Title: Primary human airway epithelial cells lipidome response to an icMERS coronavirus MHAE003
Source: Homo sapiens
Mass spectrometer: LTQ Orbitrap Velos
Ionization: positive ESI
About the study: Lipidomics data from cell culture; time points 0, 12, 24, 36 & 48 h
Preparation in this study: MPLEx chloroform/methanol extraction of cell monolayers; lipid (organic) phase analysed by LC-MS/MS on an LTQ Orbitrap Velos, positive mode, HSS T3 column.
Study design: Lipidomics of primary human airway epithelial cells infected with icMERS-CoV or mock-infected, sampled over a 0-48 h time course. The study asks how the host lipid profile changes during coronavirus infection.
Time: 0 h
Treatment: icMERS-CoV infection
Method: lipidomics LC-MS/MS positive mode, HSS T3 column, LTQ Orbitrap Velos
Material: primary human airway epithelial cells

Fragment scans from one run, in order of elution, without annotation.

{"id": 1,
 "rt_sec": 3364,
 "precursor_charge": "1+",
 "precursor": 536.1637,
 "moz": [149.0448, 167.0554, 221.0840, 223.0633, 239.0947, 281.0511, 299.0616, 341.0176, 344.9761, 359.0284, 415.0364],
 "rel": [455, 181, 99, 94, 68, 523, 1000, 69, 211, 160, 436]}

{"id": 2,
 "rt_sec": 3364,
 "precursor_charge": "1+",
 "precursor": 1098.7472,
 "moz": [594.8241, 612.8464, 774.1808, 774.8738, 936.1228, 937.0756, 1081.2217],
 "rel": [108, 1000, 46, 165, 55, 429, 49]}

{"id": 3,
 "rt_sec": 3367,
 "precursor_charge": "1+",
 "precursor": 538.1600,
 "moz": [149.0448, 151.0415, 167.0553, 221.0843, 281.0509, 282.0515, 283.0481, 299.0616, 300.0620, 301.0587, 346.9737, 361.0258, 416.0359, 417.0344],
 "rel": [848, 221, 281, 123, 490, 243, 516, 902, 440, 1000, 292, 213, 135, 819]}

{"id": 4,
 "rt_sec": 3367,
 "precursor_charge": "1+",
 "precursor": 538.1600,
 "moz": [281.2003, 282.2766, 283.2094, 505.3084, 520.5123, 521.3284, 521.9686],
 "rel": [72, 50, 82, 378, 165, 1000, 48]}

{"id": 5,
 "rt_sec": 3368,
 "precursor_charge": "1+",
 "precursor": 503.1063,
 "moz": [149.0448, 167.0553, 221.0838, 239.0945, 281.0509, 299.0615, 326.9650, 341.0171, 344.9760, 359.0284, 415.0363],
 "rel": [1000, 373, 166, 130, 468, 879, 73, 78, 556, 193, 251]}

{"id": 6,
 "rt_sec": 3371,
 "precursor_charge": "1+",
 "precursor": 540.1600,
 "moz": [149.0447, 151.0415, 167.0551, 283.0481, 284.0480, 285.0453, 299.0613, 300.0614, 301.0585, 302.0591, 303.0556, 346.9739, 348.9714, 419.0325],
 "rel": [662, 480, 248, 477, 180, 203, 270, 278, 1000, 304, 375, 321, 225, 248]}

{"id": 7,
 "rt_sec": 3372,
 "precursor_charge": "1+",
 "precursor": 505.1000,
 "moz": [149.0448, 151.0415, 167.0553, 221.0843, 281.0505, 283.0483, 299.0617, 300.0619, 301.0591, 344.9764, 346.9734, 361.0276, 417.0350, 445.2711],
 "rel": [1000, 294, 381, 131, 233, 280, 497, 190, 617, 189, 491, 174, 490, 242]}

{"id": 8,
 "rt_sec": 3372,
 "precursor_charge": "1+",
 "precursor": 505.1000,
 "moz": [221.2740, 222.2582, 223.1605, 281.2095, 282.2109, 283.1821, 283.9784, 301.1840, 341.2383, 343.2026, 415.3435, 416.2773, 417.2433],
 "rel": [160, 76, 101, 693, 437, 1000, 75, 43, 83, 226, 91, 112, 585]}

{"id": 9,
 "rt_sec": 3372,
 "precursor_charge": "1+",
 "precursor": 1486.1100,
 "moz": [601.7737, 602.9677, 742.8934, 751.0897, 760.8478, 761.7991, 762.9040, 768.9219, 769.8464, 782.9192, 786.7493, 1283.2424, 1338.5410, 1483.1707],
 "rel": [159, 87, 122, 111, 430, 1000, 503, 86, 119, 134, 278, 148, 90, 91]}

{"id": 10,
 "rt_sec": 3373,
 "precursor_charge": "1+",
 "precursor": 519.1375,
 "moz": [123.1157, 149.0445, 167.0556, 281.0507, 299.0613, 341.0170, 344.9763, 359.0304, 415.0339, 440.7524, 501.3981, 502.1988, 513.4618],
 "rel": [74, 591, 155, 567, 1000, 69, 249, 128, 86, 61, 51, 61, 60]}

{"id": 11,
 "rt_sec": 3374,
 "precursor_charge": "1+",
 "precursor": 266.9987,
 "moz": [101.0544, 103.1272, 162.0500, 162.9489, 218.2374, 218.8583, 234.0615, 250.9702, 260.9348],
 "rel": [909, 798, 832, 1000, 823, 999, 972, 832, 905]}

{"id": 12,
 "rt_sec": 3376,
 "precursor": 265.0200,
 "moz": [154.1449, 189.2371, 248.9899, 249.9960, 254.9619, 265.0195],
 "rel": [5, 6, 8, 11, 18, 1000]}

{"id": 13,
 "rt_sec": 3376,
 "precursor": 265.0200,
 "moz": [111.0340, 113.0025, 135.0421, 173.0131, 179.1578, 182.1134, 240.9855, 246.7728, 251.8822],
 "rel": [1000, 80, 976, 193, 473, 79, 166, 253, 108]}

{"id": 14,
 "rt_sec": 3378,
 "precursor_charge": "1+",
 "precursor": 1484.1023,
 "moz": [281.1883, 716.9994, 722.1660, 736.8809, 749.7679, 760.8771, 761.7825, 787.1722, 883.8151, 1273.2654, 1390.5215, 1413.7343, 1419.2271, 1448.3065],
 "rel": [59, 49, 82, 69, 70, 1000, 693, 45, 54, 90, 49, 55, 108, 49]}

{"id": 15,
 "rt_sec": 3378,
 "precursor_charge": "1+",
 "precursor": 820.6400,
 "moz": [184.1167, 635.0278, 635.8180, 761.8910, 802.8766],
 "rel": [1000, 52, 75, 96, 602]}

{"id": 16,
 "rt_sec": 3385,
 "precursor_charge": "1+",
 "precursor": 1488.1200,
 "moz": [308.2700, 728.8239, 744.9382, 761.1107, 771.1523, 782.9502, 787.0085, 787.7917, 788.9847, 884.8232, 885.9363, 910.8876, 911.8340, 1353.2490],
 "rel": [164, 84, 163, 87, 87, 92, 190, 335, 244, 518, 369, 1000, 471, 105]}

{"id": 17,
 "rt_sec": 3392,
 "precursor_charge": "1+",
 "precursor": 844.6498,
 "moz": [184.1887, 657.9583, 658.9678, 659.8447, 785.0654, 786.8073, 815.0601, 826.9338],
 "rel": [901, 102, 275, 1000, 114, 766, 73, 88]}

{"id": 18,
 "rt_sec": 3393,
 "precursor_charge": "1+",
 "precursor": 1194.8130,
 "moz": [563.5204, 619.4731, 675.6450, 729.3857, 731.6510, 784.4839, 785.4501, 787.6416, 840.4171, 841.5243, 896.8267, 897.6782, 899.9248, 953.5249],
 "rel": [123, 211, 354, 604, 511, 73, 832, 108, 81, 1000, 172, 480, 124, 187]}

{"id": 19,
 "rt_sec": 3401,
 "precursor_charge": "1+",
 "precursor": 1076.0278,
 "moz": [280.2259, 400.9357, 423.4203, 499.8821, 571.8721, 701.0438, 734.7899, 762.8275, 806.7373, 859.8961, 946.2358, 1016.0146, 1031.8269, 1044.1754],
 "rel": [400, 257, 277, 284, 481, 297, 851, 1000, 499, 217, 301, 257, 303, 651]}

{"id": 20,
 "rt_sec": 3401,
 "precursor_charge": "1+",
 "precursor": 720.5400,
 "moz": [184.0731, 185.0765, 186.0772, 579.5246],
 "rel": [1000, 151, 60, 376]}

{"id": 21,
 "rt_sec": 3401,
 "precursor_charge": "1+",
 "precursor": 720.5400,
 "moz": [184.1164, 577.6798, 578.7288, 579.6984],
 "rel": [158, 100, 427, 1000]}

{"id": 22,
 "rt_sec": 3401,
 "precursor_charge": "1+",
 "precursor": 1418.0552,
 "moz": [364.4358, 577.7225, 700.7144, 718.7308, 941.0455],
 "rel": [107, 1000, 389, 721, 164]}

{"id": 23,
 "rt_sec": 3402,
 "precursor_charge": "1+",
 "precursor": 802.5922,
 "moz": [184.1597, 185.1085, 198.1137, 522.6898, 577.8309, 602.7879, 617.8254, 619.8447, 661.8639, 742.8309, 743.8059, 784.9204, 785.8376],
 "rel": [802, 55, 117, 80, 57, 73, 185, 188, 919, 78, 693, 1000, 48]}

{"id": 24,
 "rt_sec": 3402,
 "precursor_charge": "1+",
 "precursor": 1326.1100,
 "moz": [540.8289, 760.8627, 786.9701, 787.9977, 788.9116, 1213.2253, 1257.7704, 1310.1403],
 "rel": [152, 118, 1000, 305, 261, 44, 43, 44]}

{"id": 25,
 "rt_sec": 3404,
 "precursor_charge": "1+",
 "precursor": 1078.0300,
 "moz": [292.3538, 309.3368, 492.0665, 562.8052, 568.8683, 573.3309, 574.7188, 592.8071, 816.1818, 837.8014, 985.0713, 1003.9126, 1019.0482, 1060.0090],
 "rel": [135, 212, 160, 139, 226, 215, 383, 1000, 186, 220, 167, 165, 342, 130]}

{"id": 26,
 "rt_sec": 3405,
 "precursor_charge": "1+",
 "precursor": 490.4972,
 "moz": [252.9561],
 "rel": [1000]}

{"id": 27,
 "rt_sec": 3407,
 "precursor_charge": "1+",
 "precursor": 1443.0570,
 "moz": [337.3726, 390.3969, 577.7122, 578.7599, 579.7710, 585.6663, 718.1403, 718.7898, 719.8414, 724.7186, 725.8534, 726.7792, 967.0662],
 "rel": [56, 242, 1000, 139, 70, 77, 64, 654, 93, 77, 152, 644, 174]}

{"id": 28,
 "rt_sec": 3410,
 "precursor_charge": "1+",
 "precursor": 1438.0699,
 "moz": [577.7260, 578.7100, 579.7064, 718.0295, 718.7828, 719.7628, 720.7354],
 "rel": [700, 1000, 534, 88, 340, 656, 314]}

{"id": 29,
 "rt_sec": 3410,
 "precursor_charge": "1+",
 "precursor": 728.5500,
 "moz": [390.4692, 391.4699, 392.4696, 709.7937, 710.7997],
 "rel": [776, 1000, 365, 226, 236]}

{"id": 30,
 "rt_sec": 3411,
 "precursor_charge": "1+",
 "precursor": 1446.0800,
 "moz": [337.4171, 390.4636, 391.4588, 577.7214, 578.7181, 579.7819, 718.6667, 719.7413, 720.7906, 726.7645, 727.7438, 728.7906, 968.2523, 969.1332],
 "rel": [45, 266, 164, 658, 1000, 486, 363, 585, 394, 331, 564, 351, 122, 114]}

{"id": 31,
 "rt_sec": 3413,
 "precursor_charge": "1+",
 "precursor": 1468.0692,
 "moz": [361.3738, 390.4006, 577.7034, 601.6825, 603.7115, 609.8086, 627.7526, 718.6914, 724.7472, 726.6975, 742.8245, 750.7435, 768.7529, 966.9966],
 "rel": [94, 262, 811, 119, 75, 102, 157, 438, 60, 70, 131, 1000, 130, 227]}

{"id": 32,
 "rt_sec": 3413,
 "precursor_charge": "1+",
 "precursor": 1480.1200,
 "moz": [577.7843, 627.8972, 692.8873, 693.7340, 694.9812, 718.8204, 719.7845, 720.9506, 760.8723, 761.8344, 762.8257, 768.7134, 786.7219, 787.9301],
 "rel": [450, 143, 237, 215, 156, 774, 307, 377, 478, 1000, 375, 142, 123, 265]}

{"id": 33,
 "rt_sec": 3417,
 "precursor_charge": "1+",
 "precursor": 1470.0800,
 "moz": [390.4095, 577.7438, 578.6707, 579.7408, 603.7368, 719.7496, 720.8536, 726.7567, 744.7264, 750.7455, 751.7705, 752.8573, 769.7885, 993.0540],
 "rel": [195, 87, 133, 72, 1000, 89, 53, 390, 714, 102, 192, 148, 47, 178]}

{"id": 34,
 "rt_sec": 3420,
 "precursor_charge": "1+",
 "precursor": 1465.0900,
 "moz": [577.7047, 578.6989, 579.6797, 603.7257, 604.7245, 605.7310, 606.7881, 718.6610, 719.7380, 720.8422, 744.7379, 745.7664, 746.8131, 747.7803],
 "rel": [304, 582, 395, 423, 1000, 649, 365, 193, 482, 385, 289, 766, 616, 268]}

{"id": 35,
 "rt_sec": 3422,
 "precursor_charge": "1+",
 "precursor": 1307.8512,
 "moz": [504.4612, 512.4039, 769.8217, 786.8446, 889.7882, 1016.1141, 1017.0276, 1018.2087, 1030.7174, 1070.0779, 1156.1704, 1247.5424, 1259.3307, 1271.8348],
 "rel": [203, 246, 126, 1000, 158, 493, 918, 135, 597, 192, 131, 137, 124, 216]}

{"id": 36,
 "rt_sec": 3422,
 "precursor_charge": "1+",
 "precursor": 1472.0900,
 "moz": [390.4088, 391.3770, 603.7284, 604.7305, 605.7747, 726.7848, 727.7583, 728.7837, 744.7990, 745.7550, 746.7861, 992.9106, 994.1689, 995.1302],
 "rel": [227, 88, 800, 1000, 519, 313, 610, 228, 428, 769, 444, 55, 167, 172]}

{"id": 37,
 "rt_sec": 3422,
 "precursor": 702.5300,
 "moz": [138.1377, 184.0728, 241.9786, 311.2585, 312.2624, 313.2643, 337.2727, 338.2769, 339.2802, 364.2599, 365.2661, 366.2670, 448.8796, 561.5222],
 "rel": [70, 178, 65, 210, 241, 186, 522, 1000, 562, 119, 123, 116, 67, 557]}

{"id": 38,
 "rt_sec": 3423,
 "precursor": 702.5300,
 "moz": [337.3993, 338.4114, 339.4078, 363.4249, 364.3948, 365.3951, 366.3801, 390.4236, 391.4192, 392.4156, 561.6779, 683.7542, 684.7355],
 "rel": [148, 221, 128, 46, 693, 848, 355, 164, 236, 119, 1000, 168, 308]}

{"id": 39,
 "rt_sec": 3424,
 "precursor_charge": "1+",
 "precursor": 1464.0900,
 "moz": [577.7368, 578.7647, 579.7666, 603.7540, 604.7310, 605.7287, 718.7847, 719.7746, 720.8888, 744.8069, 745.8286, 746.7892],
 "rel": [493, 702, 306, 685, 1000, 427, 282, 571, 179, 433, 639, 401]}

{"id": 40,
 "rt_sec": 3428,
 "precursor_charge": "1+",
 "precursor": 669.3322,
 "moz": [340.1466, 651.1183, 652.3731],
 "rel": [232, 109, 1000]}

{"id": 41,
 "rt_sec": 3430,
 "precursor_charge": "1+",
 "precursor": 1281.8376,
 "moz": [496.5421, 524.0367, 760.6398, 786.9363, 844.2347, 864.5636, 991.1344, 1133.6545, 1142.2456, 1162.6918, 1195.1661, 1223.3689, 1252.2769, 1263.5385],
 "rel": [313, 358, 347, 1000, 891, 293, 983, 649, 483, 288, 307, 368, 473, 523]}

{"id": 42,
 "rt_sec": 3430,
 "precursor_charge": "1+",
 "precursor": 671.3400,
 "moz": [340.2389, 342.2484, 653.5590, 654.5498],
 "rel": [49, 102, 230, 1000]}

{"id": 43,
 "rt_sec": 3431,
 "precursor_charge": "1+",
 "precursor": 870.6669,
 "moz": [184.1354, 184.7909, 590.8181, 629.7834, 683.9537, 684.8552, 685.9631, 687.4083, 745.2852, 811.9897, 812.8773, 838.9039, 853.0605, 861.4775],
 "rel": [307, 55, 82, 47, 87, 91, 668, 54, 64, 119, 1000, 82, 240, 49]}

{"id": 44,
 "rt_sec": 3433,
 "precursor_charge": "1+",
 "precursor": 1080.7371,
 "moz": [576.8015, 594.8105, 738.9550, 756.8357, 900.9537, 918.9290, 1063.0188],
 "rel": [320, 61, 63, 47, 117, 106, 1000]}

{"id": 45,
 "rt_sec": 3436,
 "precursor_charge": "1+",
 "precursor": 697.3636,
 "moz": [440.6569, 523.7867, 552.7776, 566.8187, 578.7661, 580.9247, 599.6724, 638.9152, 640.8276, 641.7236, 653.7897, 678.8466, 679.7630, 680.8837],
 "rel": [140, 216, 118, 236, 128, 567, 241, 129, 257, 170, 171, 521, 1000, 276]}

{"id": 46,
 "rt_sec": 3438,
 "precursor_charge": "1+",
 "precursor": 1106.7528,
 "moz": [486.4450, 503.6844, 504.4688, 510.3919, 645.9790, 690.0653, 714.0851, 765.0381, 782.0275, 794.8196, 891.5280, 1006.6335, 1074.5386, 1087.5044],
 "rel": [482, 476, 848, 1000, 381, 481, 375, 582, 848, 404, 575, 516, 460, 853]}

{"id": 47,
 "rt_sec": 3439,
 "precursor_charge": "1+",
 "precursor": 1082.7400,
 "moz": [297.3600, 311.7161, 576.8324, 577.8639, 578.9191, 596.8319, 901.7045, 902.9728, 920.1653, 921.1453, 1050.6399, 1065.0139, 1066.1021],
 "rel": [67, 47, 53, 180, 129, 47, 52, 94, 66, 85, 54, 1000, 44]}

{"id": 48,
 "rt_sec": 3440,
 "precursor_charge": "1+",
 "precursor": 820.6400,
 "moz": [184.0968, 634.7876, 635.8510, 679.7733, 761.8054, 802.8253],
 "rel": [1000, 46, 242, 41, 48, 146]}

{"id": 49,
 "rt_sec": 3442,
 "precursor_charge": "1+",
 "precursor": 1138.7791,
 "moz": [472.6708, 509.2608, 522.3939, 538.5099, 552.7694, 631.5261, 652.9004, 668.9153, 800.7390, 839.7787, 960.4034, 964.2996, 976.1926, 977.0867],
 "rel": [316, 263, 354, 268, 298, 300, 1000, 448, 258, 330, 285, 363, 288, 270]}

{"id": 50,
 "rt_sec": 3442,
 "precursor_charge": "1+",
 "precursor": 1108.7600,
 "moz": [365.3568, 522.6360, 601.6235, 640.7227, 642.8698, 745.7943, 771.3088, 782.7131, 852.9558, 947.3453, 1055.3213, 1063.0941, 1072.5015, 1091.2151],
 "rel": [145, 139, 169, 102, 99, 127, 398, 179, 172, 156, 179, 308, 199, 1000]}

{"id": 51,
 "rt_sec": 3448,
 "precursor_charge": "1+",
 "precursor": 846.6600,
 "moz": [184.1675, 660.8754, 661.8350, 788.9163, 828.9186],
 "rel": [1000, 101, 616, 70, 219]}

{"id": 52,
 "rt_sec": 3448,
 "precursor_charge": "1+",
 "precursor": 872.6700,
 "moz": [184.0893, 617.1161, 618.0130, 627.9141, 687.8367, 689.7632, 786.9775, 787.8225, 812.9666, 813.8330, 814.8014, 815.5721, 854.8799, 855.8450],
 "rel": [172, 54, 140, 65, 1000, 54, 188, 640, 76, 84, 485, 62, 312, 143]}

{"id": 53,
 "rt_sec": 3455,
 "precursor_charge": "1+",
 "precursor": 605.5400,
 "moz": [135.1364, 149.1873, 151.1988, 249.3053, 267.3343, 322.3827, 341.4055, 530.7111, 531.6985, 548.6310, 549.6051, 586.8174, 587.8361],
 "rel": [295, 297, 204, 200, 1000, 743, 241, 713, 500, 228, 340, 207, 395]}

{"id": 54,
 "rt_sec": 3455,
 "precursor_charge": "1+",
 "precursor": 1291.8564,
 "moz": [518.5170, 544.5969, 660.4343, 836.9218, 838.0782, 870.0345, 883.0688, 898.2997, 1000.3154, 1001.1315, 1118.5365, 1167.2070, 1216.5233, 1274.8018],
 "rel": [323, 259, 317, 404, 466, 377, 274, 417, 622, 1000, 320, 253, 251, 251]}

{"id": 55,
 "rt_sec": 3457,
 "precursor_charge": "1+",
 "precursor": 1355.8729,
 "moz": [570.0803, 666.8984, 760.9977, 771.8556, 783.8210, 786.9712, 787.9686, 788.9392, 828.9161, 990.9396, 1065.1844, 1153.2147, 1302.8481, 1338.2949],
 "rel": [113, 216, 120, 101, 90, 772, 1000, 272, 180, 179, 264, 125, 128, 93]}

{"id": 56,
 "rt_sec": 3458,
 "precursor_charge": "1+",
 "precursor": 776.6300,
 "moz": [184.1412, 185.1024, 186.1975, 390.4353, 635.7961, 651.7908, 652.7660, 715.7836, 732.8129, 758.8315],
 "rel": [1000, 286, 62, 94, 135, 41, 132, 57, 44, 151]}

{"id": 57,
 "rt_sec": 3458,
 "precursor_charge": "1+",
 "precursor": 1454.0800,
 "moz": [364.3414, 365.3741, 585.6642, 586.8485, 718.8956, 719.8216, 726.6760, 727.7458, 728.7545, 734.8130, 735.9069, 750.0529, 950.0343, 951.1510],
 "rel": [245, 163, 106, 98, 152, 139, 577, 1000, 562, 98, 228, 62, 137, 155]}

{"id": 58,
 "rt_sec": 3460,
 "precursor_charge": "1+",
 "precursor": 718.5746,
 "moz": [184.1695, 184.8958, 478.5432, 577.7552],
 "rel": [1000, 59, 115, 970]}

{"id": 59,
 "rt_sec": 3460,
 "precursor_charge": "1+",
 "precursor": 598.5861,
 "moz": [199.2534, 204.1836, 346.3011, 461.1074, 466.4615, 467.7325, 521.6208, 526.7057, 536.7229, 540.7497, 541.6776, 542.6420, 580.7052, 581.7610],
 "rel": [96, 143, 113, 132, 105, 164, 90, 98, 119, 560, 259, 321, 1000, 229]}

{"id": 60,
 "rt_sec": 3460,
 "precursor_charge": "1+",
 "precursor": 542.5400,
 "moz": [256.2628, 257.2664, 258.2698, 266.2838, 267.2874, 268.2906, 284.2944, 285.2979, 286.3011, 303.3081, 506.5193, 523.5269, 524.5304],
 "rel": [71, 103, 43, 112, 150, 68, 129, 245, 139, 50, 55, 60, 1000]}
